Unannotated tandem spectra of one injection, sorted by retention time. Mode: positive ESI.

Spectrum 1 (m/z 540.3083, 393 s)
- over 60%: 215.139
- 25 to 60%: 200.139,228.134,70.065
- 5 to 25%: 540.306,155.117,316.186,426.745
- up to 5%: 230.112

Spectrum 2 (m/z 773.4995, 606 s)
- over 60%: 201.123,398.241,301.139
- 25 to 60%: 283.129,773.500
- 5 to 25%: 273.254,84.081,501.255,473.369,102.091,184.096,202.126,165.102,355.260
- up to 5%: 100.039,401.239

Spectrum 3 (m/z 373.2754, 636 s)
- over 60%: 292.203,302.187,209.129
- 25 to 60%: 102.091,201.123,218.128
- 5 to 25%: 84.081

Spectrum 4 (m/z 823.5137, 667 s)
- over 60%: 823.513
- 25 to 60%: 723.499
- 5 to 25%: 821.500,441.231
- up to 5%: 201.124

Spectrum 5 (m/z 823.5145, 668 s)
- over 60%: 823.512
- 25 to 60%: 723.497
- 5 to 25%: 821.495,505.372
- up to 5%: 241.115

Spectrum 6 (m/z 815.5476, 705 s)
- over 60%: 201.123,301.140,815.548
- 25 to 60%: 283.129
- 5 to 25%: 315.302,501.256,515.417,84.081,102.091,165.102,202.127
- up to 5%: 397.307

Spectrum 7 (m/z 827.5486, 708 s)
- over 60%: 201.123,301.139
- 25 to 60%: 283.128,827.545
- 5 to 25%: 501.254,327.299,84.081,527.415,202.126,166.086,102.091,184.097,409.305

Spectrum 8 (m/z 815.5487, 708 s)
- over 60%: 201.123,301.139
- 25 to 60%: 815.545,283.128
- 5 to 25%: 515.415,315.300,501.254,84.081,202.127,102.091,165.102,397.305

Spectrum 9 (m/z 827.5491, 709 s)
- over 60%: 201.123,301.139
- 25 to 60%: 283.129,827.545
- 5 to 25%: 84.081,327.300,501.255,527.416,166.086,202.127,102.091,401.240
- up to 5%: 611.436

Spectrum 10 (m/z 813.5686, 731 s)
- over 60%: 813.569
- 25 to 60%: 201.124,301.140,285.145,283.129,395.328,313.322,513.438,267.134
- 5 to 25%: 168.102,185.129,296.295,84.081,385.245,485.262,102.092,202.125,165.102

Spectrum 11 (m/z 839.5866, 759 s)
- over 60%: 839.584,285.145,201.123
- 25 to 60%: 267.134,301.140,168.102
- 5 to 25%: 283.129,339.337,485.260,185.128,385.244,539.454,421.342,84.081,183.112,165.102

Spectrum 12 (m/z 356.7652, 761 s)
- over 60%: 184.097
- 25 to 60%: 84.081,102.091,201.123
- 5 to 25%: 329.316,166.086,138.091
- up to 5%: 67.054

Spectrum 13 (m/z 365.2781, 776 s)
- over 60%: 102.091,201.123
- 25 to 60%: 329.317,84.081
- 5 to 25%: 165.102,365.278,319.234,183.112

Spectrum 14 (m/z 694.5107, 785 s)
- over 60%: 166.086
- 5 to 25%: 611.437,283.129,694.510,184.097,366.203,84.081
- up to 5%: 138.091

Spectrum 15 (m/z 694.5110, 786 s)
- over 60%: 166.086
- 5 to 25%: 611.437,283.129,366.202,694.510,84.081,184.097,201.123
- up to 5%: 138.091

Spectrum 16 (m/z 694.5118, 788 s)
- over 60%: 166.086
- 5 to 25%: 611.437,283.129,694.510,366.202,84.081,184.097
- up to 5%: 138.091

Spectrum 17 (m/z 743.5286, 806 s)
- over 60%: 215.102
- 25 to 60%: 201.123,743.526
- 5 to 25%: 415.218,100.039,329.316,529.432
- up to 5%: 165.102

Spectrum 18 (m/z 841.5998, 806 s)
- over 60%: 841.599
- 25 to 60%: 285.145,201.123,301.139,267.134,168.102
- 5 to 25%: 423.359,185.128,485.262,541.468,341.352,84.081,202.126

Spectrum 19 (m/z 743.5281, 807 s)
- over 60%: 215.103
- 25 to 60%: 201.123,743.525
- 5 to 25%: 415.219,100.039,329.317
- up to 5%: 165.102

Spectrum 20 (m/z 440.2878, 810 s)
- over 60%: 440.285,390.278,84.081
- 25 to 60%: 179.103
- 5 to 25%: 102.091,241.103,281.214,197.112,162.100,301.141

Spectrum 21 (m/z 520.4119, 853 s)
- over 60%: 166.086
- 5 to 25%: 201.123,437.336,84.081

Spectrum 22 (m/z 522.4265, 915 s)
- over 60%: 166.086
- 5 to 25%: 439.352,201.123
- up to 5%: 251.187

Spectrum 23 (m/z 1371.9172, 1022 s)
- over 60%: 495.441,533.456
- 25 to 60%: 1371.914
- 5 to 25%: 545.457,285.242,705.471
- up to 5%: 519.443,311.256

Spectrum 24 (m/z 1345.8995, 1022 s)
- over 60%: 507.441,495.440
- 5 to 25%: 1345.896,285.241,676.454,535.434

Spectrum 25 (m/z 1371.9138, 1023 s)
- over 60%: 495.441,533.457
- 25 to 60%: 1371.915
- 5 to 25%: 545.456,285.242
- up to 5%: 705.476,667.451

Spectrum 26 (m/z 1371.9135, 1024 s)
- over 60%: 495.441,533.456
- 25 to 60%: 1371.915
- 5 to 25%: 285.242,545.455
- up to 5%: 705.478,667.450,86.060

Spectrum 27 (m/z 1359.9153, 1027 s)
- over 60%: 495.441,521.456
- 25 to 60%: 1359.914
- 5 to 25%: 285.242,195.003,519.443
- up to 5%: 693.469,689.437

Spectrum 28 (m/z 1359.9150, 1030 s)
- over 60%: 495.441,521.457
- 5 to 25%: 1359.916,285.243
- up to 5%: 693.470,311.257

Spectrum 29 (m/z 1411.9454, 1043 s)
- over 60%: 521.456,547.472
- 25 to 60%: 1411.945
- 5 to 25%: 311.258
- up to 5%: 719.487,195.003

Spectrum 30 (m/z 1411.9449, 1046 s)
- over 60%: 521.455,547.471
- 25 to 60%: 1411.943
- 5 to 25%: 311.258
- up to 5%: 719.482,237.221,1239.933

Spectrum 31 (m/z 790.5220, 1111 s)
- over 60%: 144.065
- 25 to 60%: 549.487
- 5 to 25%: 126.055
- up to 5%: 83.086

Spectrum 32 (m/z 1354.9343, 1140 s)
- over 60%: 493.424
- 5 to 25%: 634.443,1354.931

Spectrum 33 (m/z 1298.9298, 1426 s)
- over 60%: 521.456,495.441
- 5 to 25%: 662.473,636.459
- up to 5%: 254.249

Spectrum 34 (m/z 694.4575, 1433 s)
- over 60%: 694.456
- 5 to 25%: 521.459,547.472,237.222,81.070,95.086
- up to 5%: 121.101

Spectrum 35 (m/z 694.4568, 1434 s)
- over 60%: 694.456
- 5 to 25%: 521.458,547.471,81.070
- up to 5%: 135.116

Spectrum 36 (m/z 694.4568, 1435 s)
- over 60%: 694.456
- 5 to 25%: 521.459,547.473,237.222
- up to 5%: 95.086,81.071

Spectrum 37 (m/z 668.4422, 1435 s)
- over 60%: 668.441
- 5 to 25%: 495.442,521.458,211.205,95.086
- up to 5%: 81.070,109.102

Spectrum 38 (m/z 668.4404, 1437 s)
- over 60%: 668.440
- 5 to 25%: 495.441,521.457,95.085
- up to 5%: 81.070

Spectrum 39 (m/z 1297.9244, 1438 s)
- over 60%: 495.440,521.456
- 25 to 60%: 1297.925
- 5 to 25%: 662.475,636.458
- up to 5%: 254.249,285.242

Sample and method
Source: Pseudoalteromonas
Instrument: impact II
Preparation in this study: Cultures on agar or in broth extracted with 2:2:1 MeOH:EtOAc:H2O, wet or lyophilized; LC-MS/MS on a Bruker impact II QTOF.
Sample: medium: agar; strain: Cnat-2-18; extract: Lyophilized
Dataset: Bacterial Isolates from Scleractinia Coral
